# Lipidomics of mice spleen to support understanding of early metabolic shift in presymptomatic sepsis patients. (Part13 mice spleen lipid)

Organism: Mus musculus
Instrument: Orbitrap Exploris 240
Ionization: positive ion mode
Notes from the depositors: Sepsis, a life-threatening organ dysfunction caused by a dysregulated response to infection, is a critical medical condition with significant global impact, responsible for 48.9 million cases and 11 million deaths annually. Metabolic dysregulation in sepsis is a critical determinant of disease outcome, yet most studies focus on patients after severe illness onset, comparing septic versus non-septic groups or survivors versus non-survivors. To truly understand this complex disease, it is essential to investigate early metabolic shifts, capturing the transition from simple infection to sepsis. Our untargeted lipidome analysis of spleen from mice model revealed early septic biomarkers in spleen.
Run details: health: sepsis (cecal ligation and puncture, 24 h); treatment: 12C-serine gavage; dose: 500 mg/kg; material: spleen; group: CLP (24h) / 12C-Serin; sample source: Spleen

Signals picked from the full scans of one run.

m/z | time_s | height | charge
748.585 | 634 | 3.2e6 | 1
708.512 | 634 | 6.0e7 | 1
722.528 | 634 | 2.9e7 | 1
685.436 | 634 | 1.7e7 | 1
750.558 | 634 | 6.9e6 | -
794.569 | 638 | 5.9e6 | 1
984.237 | 643 | 6.1e6 | 1
720.590 | 654 | 2.0e7 | 1
834.220 | 654 | 4.6e6 | 1
744.554 | 656 | 9.8e6 | 1
812.616 | 657 | 6.3e6 | 1
752.559 | 661 | 9.4e6 | 1
776.559 | 664 | 5.4e6 | 1
746.606 | 666 | 2.9e7 | 1
1044.204 | 671 | 3.3e6 | 1
834.220 | 684 | 1.8e7 | 1
796.622 | 693 | 3.3e6 | 1
736.543 | 702 | 4.9e6 | 1
752.559 | 716 | 1.2e7 | 1
984.237 | 727 | 5.0e6 | 1
763.604 | 729 | 5.3e6 | 1
762.601 | 731 | 1.1e7 | -
684.203 | 737 | 1.0e7 | 1
811.669 | 752 | 1.4e7 | 1
788.616 | 752 | 1.1e7 | 1
920.330 | 752 | 4.6e6 | 1
892.298 | 753 | 6.5e7 | 1
908.239 | 759 | 4.4e6 | 1
1040.299 | 767 | 4.1e6 | 1
796.585 | 769 | 5.3e6 | 1
984.237 | 783 | 1.1e7 | 1
1012.268 | 784 | 3.1e6 | 1
610.541 | 787 | 7.1e6 | 1
615.496 | 787 | 5.4e6 | 1
774.253 | 789 | 2.2e7 | 1
667.177 | 789 | 7.8e6 | 1
757.227 | 789 | 5.9e6 | 1
1100.337 | 791 | 2.8e7 | 1
1038.273 | 791 | 3.2e6 | 1
1072.308 | 791 | 9.1e8 | 1
1128.370 | 791 | 5.3e7 | 1
202.078 | 791 | 2.4e7 | 1
1114.351 | 791 | 1.4e7 | 1
1113.334 | 791 | 5.2e6 | -
1093.236 | 791 | 4.8e6 | 1
203.086 | 791 | 4.1e6 | -
1073.186 | 791 | 4.1e6 | -
355.070 | 791 | 4.0e6 | 1
1075.154 | 791 | 4.0e6 | -
359.028 | 791 | 3.8e6 | -
1135.254 | 791 | 3.4e6 | 1
299.062 | 792 | 3.8e6 | -
984.237 | 793 | 2.3e7 | 1
1040.300 | 793 | 1.5e7 | 1
746.569 | 793 | 1.3e7 | 1
636.556 | 793 | 1.4e7 | 1
967.210 | 793 | 4.1e6 | 1
1012.267 | 793 | 3.5e6 | 1
848.272 | 794 | 5.2e7 | 1
641.512 | 794 | 9.3e6 | 1
657.486 | 794 | 5.0e6 | 1
774.253 | 797 | 3.4e6 | 1
536.613 | 798 | 6.3e6 | 1
808.666 | 798 | 4.1e6 | 1
908.239 | 802 | 4.5e6 | 1
1044.204 | 803 | 1.1e7 | 1
1100.266 | 803 | 7.3e6 | 1
1134.254 | 804 | 7.1e6 | -
748.622 | 804 | 5.1e6 | 1
780.590 | 804 | 8.1e6 | 1
1190.316 | 804 | 3.3e6 | 1
744.206 | 805 | 6.3e6 | 1
924.270 | 806 | 4.8e6 | 1
984.237 | 810 | 4.2e7 | 1
1040.299 | 810 | 1.3e7 | 1
786.308 | 810 | 7.9e6 | 1
1012.267 | 810 | 7.9e6 | 1
1026.284 | 810 | 5.2e6 | 1
990.184 | 810 | 3.8e6 | 1
1005.167 | 810 | 3.2e6 | 1
924.270 | 812 | 3.1e7 | 1
952.301 | 812 | 4.5e6 | 1
966.317 | 814 | 2.2e8 | 1
1023.380 | 814 | 7.5e6 | 1
1022.379 | 814 | 6.8e6 | -
995.349 | 814 | 5.1e6 | 1
994.348 | 814 | 5.0e6 | -
983.259 | 815 | 1.2e7 | -
982.258 | 815 | 1.1e7 | -
813.684 | 816 | 1.5e8 | 1
835.666 | 816 | 2.2e7 | 1
780.590 | 816 | 4.5e6 | 1
1146.327 | 817 | 7.1e8 | 1
1202.389 | 817 | 5.4e7 | 1
202.078 | 817 | 1.7e7 | 1
1174.356 | 817 | 1.5e7 | 1
1188.368 | 817 | 1.0e7 | 1
1148.191 | 817 | 5.5e6 | -
1147.158 | 817 | 5.3e6 | 1
1147.495 | 817 | 4.9e6 | 1
1169.254 | 817 | 4.8e6 | 1
1147.197 | 817 | 4.1e6 | -
1147.461 | 817 | 4.1e6 | 1
203.086 | 817 | 3.8e6 | -
1167.257 | 817 | 3.5e6 | 1
359.029 | 817 | 3.3e6 | 1
1111.287 | 817 | 3.2e6 | 1
1187.352 | 817 | 3.8e6 | -
787.669 | 818 | 2.9e7 | 1
816.647 | 818 | 4.0e6 | 1
809.650 | 818 | 3.9e6 | 1
924.270 | 819 | 1.4e7 | 1
758.222 | 819 | 2.6e7 | 1
1160.002 | 819 | 9.5e6 | 1
1134.253 | 819 | 9.4e6 | 1
1191.313 | 819 | 7.5e6 | 1
586.541 | 819 | 7.3e6 | 1
607.470 | 819 | 5.5e6 | 1
814.284 | 819 | 3.9e6 | 1
591.496 | 820 | 1.9e7 | 1
1190.310 | 820 | 6.2e6 | -
551.503 | 820 | 5.6e6 | 1
663.454 | 820 | 3.6e6 | 1
684.239 | 821 | 4.7e6 | 1
742.281 | 821 | 5.0e6 | 1
617.512 | 823 | 9.8e6 | 1
612.556 | 823 | 9.4e6 | 1
633.486 | 823 | 3.9e6 | 1
662.572 | 824 | 1.6e7 | 1
667.527 | 824 | 1.1e7 | 1
683.501 | 824 | 4.3e6 | 1
922.291 | 825 | 4.0e7 | 1
1352.206 | 825 | 4.8e6 | 1
1296.143 | 825 | 3.6e6 | 1
925.272 | 826 | 2.7e7 | 1
980.333 | 826 | 4.4e6 | 1
952.301 | 826 | 3.6e6 | 1
638.572 | 827 | 7.8e6 | 1
643.527 | 827 | 5.2e6 | 1
810.682 | 830 | 1.7e7 | 1
1176.210 | 830 | 1.5e7 | 1
1236.177 | 830 | 1.4e7 | 1
1292.239 | 830 | 1.0e7 | 1
1074.287 | 830 | 7.3e6 | 1
1086.160 | 830 | 3.8e6 | 1
832.664 | 831 | 1.2e7 | 1
1232.273 | 831 | 7.9e6 | 1
815.700 | 831 | 4.6e6 | 1
1264.206 | 831 | 4.3e6 | 1
784.666 | 832 | 4.6e6 | 1
806.648 | 832 | 3.4e6 | 1
1026.193 | 833 | 2.8e7 | 1
668.595 | 834 | 1.2e7 | 1
719.702 | 834 | 6.0e6 | 1
646.613 | 834 | 2.0e7 | 1
628.603 | 834 | 5.2e6 | 1
1248.374 | 836 | 1.2e7 | 1
1075.288 | 836 | 1.1e7 | 1
1074.287 | 836 | 8.8e6 | -
1220.346 | 836 | 5.4e8 | 1
1276.408 | 836 | 5.5e7 | 1
202.078 | 836 | 1.1e7 | 1
1262.385 | 836 | 9.8e6 | 1
1130.349 | 836 | 6.4e6 | 1
1221.161 | 836 | 4.0e6 | 1
1117.243 | 836 | 3.9e6 | 1
1261.372 | 836 | 3.6e6 | -
1174.304 | 836 | 3.6e6 | 1
1241.274 | 836 | 3.5e6 | 1
1221.199 | 836 | 3.4e6 | 3
1116.243 | 836 | 3.3e6 | -
736.543 | 837 | 1.8e7 | 1
1190.314 | 837 | 6.7e6 | 1
801.684 | 837 | 6.0e6 | 1
1135.254 | 837 | 5.2e6 | 1
1134.254 | 837 | 4.5e6 | -
1040.336 | 838 | 1.6e8 | 1
1097.399 | 838 | 8.8e6 | 1
1096.399 | 838 | 7.9e6 | -
1295.236 | 838 | 6.0e6 | -
1327.227 | 838 | 5.8e6 | -
1236.176 | 838 | 5.5e6 | 1
818.225 | 839 | 4.5e6 | 1
1056.276 | 840 | 7.0e6 | 1
860.326 | 840 | 7.7e6 | 1
1232.272 | 841 | 1.1e7 | 1
1176.210 | 842 | 4.0e7 | 1
1204.239 | 842 | 3.6e6 | 1
1074.287 | 843 | 8.0e6 | 1
1116.243 | 847 | 3.0e7 | 1
1172.306 | 847 | 6.6e6 | 1
1328.226 | 847 | 6.6e6 | 1
1326.229 | 847 | 4.9e6 | -
996.310 | 848 | 2.3e7 | 1
1176.210 | 849 | 2.7e7 | 1
1232.273 | 849 | 1.1e7 | 1
832.240 | 850 | 1.3e7 | 1
966.226 | 851 | 1.6e7 | 1
816.299 | 851 | 4.0e6 | 1
1294.365 | 853 | 3.8e8 | 1
